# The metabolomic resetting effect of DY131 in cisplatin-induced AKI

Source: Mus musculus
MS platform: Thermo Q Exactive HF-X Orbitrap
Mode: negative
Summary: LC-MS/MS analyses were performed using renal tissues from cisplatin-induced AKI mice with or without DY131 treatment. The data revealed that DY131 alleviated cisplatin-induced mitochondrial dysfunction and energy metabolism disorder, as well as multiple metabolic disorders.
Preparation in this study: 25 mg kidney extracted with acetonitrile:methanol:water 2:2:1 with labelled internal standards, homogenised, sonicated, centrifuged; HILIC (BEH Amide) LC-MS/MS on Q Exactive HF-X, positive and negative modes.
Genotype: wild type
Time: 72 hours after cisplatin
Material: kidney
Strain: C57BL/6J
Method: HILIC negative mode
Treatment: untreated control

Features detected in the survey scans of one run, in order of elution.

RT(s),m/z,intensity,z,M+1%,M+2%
322,377.099,5.7e4,-,-,-
322,327.181,3.8e4,-,-,-
323,275.032,1.8e5,-,-,-
323,75.007,1.5e5,-,-,-
323,283.264,1.4e5,-,-,-
323,286.024,1.0e5,-,-,-
323,73.028,4.6e4,-,-,-
323,82.953,4.3e4,-,-,-
324,85.028,2.6e5,-,-,-
324,204.087,2.0e5,-,-,-
324,131.034,1.9e5,-,-,-
324,71.013,1.6e5,-,-,-
324,149.044,1.5e5,-,-,-
324,102.055,1.4e5,-,-,-
324,218.006,9.4e4,-,-,-
324,237.090,8.7e4,-,-,-
324,191.019,5.7e4,-,-,-
324,182.031,4.5e4,-,-,-
324,296.135,2.5e5,-,-,-
324,105.018,1.6e5,-,-,-
324,95.013,9.2e4,-,-,-
324,221.066,5.3e4,-,-,-
324,187.096,5.0e4,-,-,-
324,100.003,4.7e4,-,-,-
325,196.001,2.4e5,-,-,-
325,360.130,1.7e5,-,-,-
325,164.071,5.4e4,-,-,-
325,192.032,5.2e4,-,-,-
325,167.012,4.9e4,-,-,-
326,324.072,6.8e4,-,-,-
326,208.984,6.0e4,-,-,-
326,262.070,4.9e4,-,-,-
326,338.055,4.7e4,-,-,-
326,133.013,4.5e4,-,-,-
326,163.024,3.8e4,-,-,-
326,93.033,3.1e4,-,-,-
326,259.012,2.5e4,-,-,-
327,123.901,1.9e5,-,-,-
327,125.899,8.0e4,-,-,-
327,288.061,5.8e4,-,-,-
327,177.039,4.6e4,-,-,-
327,159.029,3.5e4,-,-,-
327,78.958,2.7e4,-,-,-
327,194.081,2.3e4,-,-,-
328,117.018,2.4e5,-,-,-
328,150.041,1.6e5,-,-,-
328,96.968,9.1e4,-,-,-
328,132.029,4.6e4,-,-,-
328,207.063,3.7e4,-,-,-
328,254.015,2.7e4,-,-,-
328,199.133,1.7e4,-,-,-
329,146.965,1.8e5,-,-,-
329,315.081,1.0e5,-,-,-
329,184.957,8.5e4,-,-,-
329,174.991,7.1e4,-,-,-
329,190.036,5.5e4,-,-,-
329,127.896,2.4e4,-,-,-
330,199.968,1.1e5,-,-,-
330,127.014,5.7e4,-,-,-
330,203.022,4.0e4,-,-,-
330,202.025,3.5e4,-,-,-
330,206.154,3.5e4,-,-,-
330,197.042,3.3e4,-,-,-
331,287.052,7.0e4,-,-,-
331,94.979,6.0e4,-,-,-
331,336.024,4.0e4,-,-,-
331,309.170,3.9e4,-,-,-
331,223.996,2.3e4,-,-,-
331,233.154,1.9e4,-,-,-
332,230.114,7.3e4,-,-,-
332,137.023,3.9e4,-,-,-
332,144.065,3.7e4,-,-,-
332,118.040,2.5e4,-,-,-
333,139.050,2.1e5,-,-,-
333,85.003,9.6e4,-,-,-
334,223.081,1.2e5,-,-,-
334,569.332,8.9e4,-,-,-
335,202.938,1.5e5,-,-,-
335,204.936,1.0e5,-,-,-
336,604.864,1.5e5,-,-,-
336,132.945,1.2e5,-,-,-
336,143.969,1.2e5,-,-,-
337,688.809,2.5e5,-,-,-
337,882.763,2.2e5,1,40,85
337,410.908,1.9e5,-,-,-
337,786.785,1.9e5,-,-,-
337,590.830,1.5e5,-,-,-
337,312.932,9.9e4,-,-,-
337,139.974,7.4e4,-,-,-
338,129.055,7.9e4,-,-,-
339,294.902,1.3e5,-,-,-
340,212.103,1.6e5,-,-,-
340,392.879,1.1e5,-,-,-
340,109.051,1.1e5,-,-,-
340,102.018,6.7e4,-,-,-
341,165.052,8.4e4,-,-,-
341,137.035,4.8e4,-,-,-
341,199.968,4.5e4,-,-,-
342,173.056,1.7e5,-,-,-
342,105.018,6.5e4,-,-,-
342,175.983,6.1e4,-,-,-
342,131.993,3.6e4,-,-,-
342,242.043,3.5e4,-,-,-
342,177.039,3.1e4,-,-,-
343,123.901,1.5e5,-,-,-
343,189.087,1.2e5,-,-,-
343,253.092,9.4e4,-,-,-
343,297.243,3.0e4,-,-,-
343,448.846,1.7e4,-,-,-
343,186.113,1.6e4,-,-,-
344,199.097,5.0e4,-,-,-
344,125.034,3.5e4,-,-,-
345,137.023,3.8e4,-,-,-
345,203.022,2.7e4,-,-,-
345,183.973,1.9e4,-,-,-
346,143.070,5.2e4,-,-,-
346,236.860,2.4e4,-,-,-
346,156.066,2.3e4,-,-,-
346,164.034,2.1e4,-,-,-
346,160.910,2.0e4,-,-,-
346,83.024,1.6e4,-,-,-
347,102.055,1.4e5,-,-,-
347,133.013,4.9e4,-,-,-
347,148.039,4.6e4,-,-,-
347,172.957,4.1e4,-,-,-
347,167.012,3.5e4,-,-,-
347,211.081,3.2e4,-,-,-
347,334.837,2.2e4,-,-,-
347,252.892,2.2e4,-,-,-
347,227.201,1.6e4,-,-,-
348,114.935,2.1e5,-,-,-
348,179.055,6.4e4,-,-,-
348,239.077,3.1e4,-,-,-
348,282.251,2.4e4,-,-,-
348,248.973,1.0e4,-,-,-
349,125.017,1.8e5,-,-,-
349,174.991,6.2e4,-,-,-
349,324.072,3.9e4,-,-,-
349,215.092,3.0e4,-,-,-
349,235.981,2.3e4,-,-,-
349,241.217,1.8e4,-,-,-
349,108.044,1.2e4,-,-,-
350,221.066,3.3e4,-,-,-
350,199.169,1.5e4,-,-,-
351,187.097,2.4e5,1,9,-
351,217.107,9.8e4,-,-,-
351,169.086,1.6e4,-,-,-
351,278.929,1.6e4,-,-,-
351,194.081,1.4e4,-,-,-
351,255.110,1.3e4,-,-,-
352,171.102,2.1e5,-,-,-
352,167.020,9.8e4,-,-,-
352,100.003,2.6e4,-,-,-
352,153.029,2.0e4,-,-,-
352,376.906,1.1e4,-,-,-
352,310.174,9.4e3,-,-,-
353,419.063,4.3e4,-,-,-
353,206.154,3.4e4,-,-,-
353,213.016,2.4e4,-,-,-
353,243.091,2.4e4,-,-,-
353,253.217,2.2e4,-,-,-
353,293.176,1.9e4,-,-,-
353,220.007,1.6e4,-,-,-
353,237.061,1.4e4,-,-,-
354,272.161,5.7e4,-,-,-
354,146.023,4.2e4,-,-,-
354,241.011,3.6e4,-,-,-
354,165.018,3.2e4,-,-,-
354,118.040,3.0e4,-,-,-
354,139.025,2.4e4,-,-,-
354,325.184,2.0e4,-,-,-
355,149.044,7.8e4,-,-,-
356,205.082,6.5e4,-,-,-
356,269.070,3.2e4,-,-,-
356,192.066,1.7e4,-,-,-
356,428.071,1.5e4,-,-,-
357,207.050,4.3e4,-,-,-
357,170.045,9.4e3,-,-,-
358,265.075,1.1e4,-,-,-
358,345.023,9.1e3,-,-,-
359,295.139,1.8e5,-,-,-
359,256.235,5.0e4,-,-,-
359,185.081,4.7e4,-,-,-
359,165.040,3.8e4,-,-,-
359,240.098,2.6e4,-,-,-
359,86.024,2.5e4,-,-,-
359,230.102,2.3e4,-,-,-
359,360.035,2.0e4,-,-,-
360,163.024,2.2e5,-,-,-
360,112.998,8.0e4,-,-,-
360,145.061,5.7e4,-,-,-
360,125.034,3.0e4,-,-,-
360,181.013,2.1e4,-,-,-
360,78.958,1.9e4,-,-,-
360,236.918,9.7e3,-,-,-
361,172.024,2.0e5,-,-,-
361,199.035,5.1e4,-,-,-
361,248.972,1.1e4,-,-,-
362,260.088,5.7e4,-,-,-
363,280.060,3.4e4,-,-,-
363,228.124,1.5e4,-,-,-
364,294.029,1.9e5,1,10,-
364,192.989,8.2e4,-,-,-
364,96.008,3.2e4,-,-,-
364,207.063,2.1e4,-,-,-
364,183.062,2.0e4,-,-,-
364,216.051,1.7e4,-,-,-
365,191.019,3.4e4,-,-,-
365,246.059,2.3e4,-,-,-
365,311.168,2.3e4,-,-,-
365,250.038,8.9e3,-,-,-
366,96.968,5.3e4,-,-,-
366,309.170,4.6e4,-,-,-
366,429.126,4.1e4,-,-,-
366,208.045,1.6e4,-,-,-
367,537.664,9.1e4,2,51,-
367,122.975,3.7e4,-,-,-
367,315.080,3.6e4,-,-,-
367,197.042,3.5e4,-,-,-
367,254.015,2.6e4,-,-,-
367,166.983,2.5e4,-,-,-
367,160.060,2.4e4,-,-,-
367,233.154,2.3e4,-,-,-
367,235.953,2.1e4,-,-,-
367,252.054,1.4e4,-,-,-
367,71.013,9.3e3,-,-,-
368,514.672,1.5e5,-,-,-
368,525.664,1.5e5,-,-,-
368,179.055,8.1e4,-,-,-
368,165.018,4.2e4,-,-,-
368,327.181,3.9e4,-,-,-
369,513.666,1.8e5,-,-,-
369,281.108,2.1e5,-,-,-
369,157.122,7.4e4,-,-,-
370,150.041,1.2e5,-,-,-
370,166.050,7.5e4,-,-,-
371,252.046,1.6e5,-,-,-
371,738.999,1.3e5,-,-,-
371,113.023,8.8e4,-,-,-
372,140.557,2.3e5,-,-,-
373,172.957,2.1e5,-,-,-
373,183.026,1.1e5,-,-,-
373,299.005,6.4e4,-,-,-
374,151.060,9.8e4,-,-,-
375,200.053,2.5e5,-,-,-
375,176.034,4.1e4,-,-,-
375,158.042,3.9e4,-,-,-
376,74.024,2.4e5,-,-,-
376,203.028,1.7e5,-,-,-
376,123.901,1.4e5,-,-,-
376,284.267,2.7e4,-,-,-
376,164.034,2.6e4,-,-,-
376,249.054,1.7e4,-,-,-
377,269.212,2.3e4,-,-,-
378,340.067,3.8e4,-,-,-
378,243.098,2.8e4,-,-,-
378,485.633,2.2e4,-,-,-
378,229.119,1.2e4,-,-,-
380,286.060,9.9e4,-,-,-
380,227.201,1.6e4,-,-,-
380,192.066,1.1e4,-,-,-
380,173.092,1.2e5,-,-,-
380,96.008,2.6e4,-,-,-
380,241.094,1.6e4,-,-,-
380,153.029,1.5e4,-,-,-
381,159.029,8.3e4,-,-,-
381,320.037,5.0e4,-,-,-
381,140.034,2.5e4,-,-,-
382,112.998,7.9e4,-,-,-
382,357.089,1.2e4,-,-,-
383,265.083,1.1e5,-,-,-
383,71.013,5.8e4,-,-,-
383,290.019,5.7e4,-,-,-
383,193.035,5.4e4,-,-,-
383,145.049,4.4e4,-,-,-
383,187.097,4.3e4,-,-,-
383,102.018,3.7e4,-,-,-
383,146.023,3.5e4,-,-,-
383,209.045,3.1e4,-,-,-
383,212.092,2.3e4,-,-,-
384,135.029,2.4e5,-,-,-
384,230.066,4.7e4,-,-,-
384,235.953,4.6e4,-,-,-
384,232.013,4.0e4,-,-,-
384,315.081,3.3e4,-,-,-
384,216.098,3.0e4,-,-,-
384,154.036,2.7e4,-,-,-
384,190.036,2.4e4,-,-,-
384,207.063,2.2e4,-,-,-
384,194.905,1.9e4,-,-,-
384,292.016,1.6e4,-,-,-
385,213.051,7.7e4,-,-,-
385,158.045,4.3e4,-,-,-
385,86.024,4.2e4,-,-,-
385,196.993,4.0e4,-,-,-
385,82.953,3.7e4,-,-,-
385,191.019,3.4e4,-,-,-
385,122.975,3.3e4,-,-,-
385,242.051,3.1e4,-,-,-
385,95.951,2.5e4,-,-,-
385,132.867,2.1e4,-,-,-
385,294.029,2.1e4,-,-,-
385,310.174,1.1e4,-,-,-
386,239.077,9.4e4,-,-,-
386,341.108,8.1e4,-,-,-
386,129.018,6.5e4,-,-,-
386,404.104,3.1e4,-,-,-
386,127.896,2.2e4,-,-,-
386,181.047,1.9e4,-,-,-
386,246.059,1.9e4,-,-,-
386,241.217,1.7e4,-,-,-
386,244.093,1.7e4,-,-,-
386,247.989,1.3e4,-,-,-
386,248.973,9.8e3,-,-,-
387,297.004,2.9e4,-,-,-
387,166.983,2.8e4,-,-,-
387,313.104,2.3e4,-,-,-
387,301.103,1.8e4,-,-,-
388,224.022,1.3e5,-,-,-
388,159.065,6.8e4,-,-,-
389,360.035,4.3e4,-,-,-
389,160.060,3.2e4,-,-,-
389,278.000,1.9e4,-,-,-
389,300.119,1.5e4,-,-,-
390,115.039,1.3e5,-,-,-
390,164.038,1.1e5,-,-,-
390,228.087,4.7e4,-,-,-
390,277.086,4.4e4,-,-,-
390,254.015,1.8e4,-,-,-
390,398.123,1.4e4,-,-,-
391,202.071,5.7e4,-,-,-
391,174.991,4.8e4,-,-,-
391,233.154,2.3e4,-,-,-
391,169.992,2.0e4,-,-,-
391,80.964,2.0e4,-,-,-
391,445.131,1.9e4,-,-,-
391,194.081,1.1e4,-,-,-
391,132.029,1.1e4,-,-,-
392,218.006,2.2e4,-,-,-
393,102.055,2.4e5,-,-,-
394,308.098,3.7e4,-,-,-
395,227.064,1.4e5,-,-,-
395,189.087,1.3e5,-,-,-
395,167.043,8.8e4,-,-,-
395,125.034,6.6e4,-,-,-
395,148.039,5.2e4,-,-,-
395,302.135,3.8e4,-,-,-
395,305.027,2.1e4,-,-,-
395,445.603,1.7e4,-,-,-
396,329.086,5.8e4,-,-,-
396,481.164,5.3e4,-,-,-
396,100.003,3.5e4,-,-,-
396,311.168,3.0e4,-,-,-
396,293.176,2.5e4,-,-,-
396,160.024,2.3e4,-,-,-
396,303.051,2.1e4,-,-,-
396,139.050,2.0e4,-,-,-
396,253.092,1.8e4,-,-,-
396,319.027,1.8e4,-,-,-
396,303.232,1.8e4,-,-,-
396,199.169,1.4e4,-,-,-
396,215.103,1.1e4,-,-,-
396,109.039,5.9e4,-,-,-
396,137.035,3.4e4,-,-,-
396,395.116,2.2e4,-,-,-
396,169.061,2.2e4,-,-,-
396,208.057,1.8e4,-,-,-
396,212.032,1.7e4,-,-,-
397,256.235,5.8e4,-,-,-
397,278.000,1.7e4,-,-,-
398,210.007,7.4e4,-,-,-
398,323.038,4.1e4,-,-,-
398,79.956,2.3e4,-,-,-
398,190.036,2.0e4,-,-,-
398,186.037,1.9e4,-,-,-
399,203.103,1.1e5,-,-,-
399,245.113,9.6e4,-,-,-
399,202.035,7.2e4,-,-,-
399,355.067,6.7e4,-,-,-
399,272.086,4.6e4,-,-,-
399,299.097,4.5e4,-,-,-
399,96.008,3.3e4,-,-,-
399,198.087,2.8e4,-,-,-
400,113.034,1.2e5,-,-,-
400,339.096,1.1e5,-,-,-
400,216.023,4.1e4,-,-,-
400,259.093,2.9e4,-,-,-
400,162.055,1.9e4,-,-,-
400,315.081,1.8e4,-,-,-
401,316.150,3.7e4,-,-,-
401,241.217,1.8e4,-,-,-
401,254.014,1.4e4,-,-,-
402,207.014,1.1e5,-,-,-
402,287.125,1.0e5,-,-,-
402,380.062,9.3e4,-,-,-
402,261.037,3.8e4,-,-,-
402,235.953,2.2e4,-,-,-
403,148.990,1.2e5,-,-,-
403,158.081,4.3e4,-,-,-
404,188.103,1.9e5,-,-,-
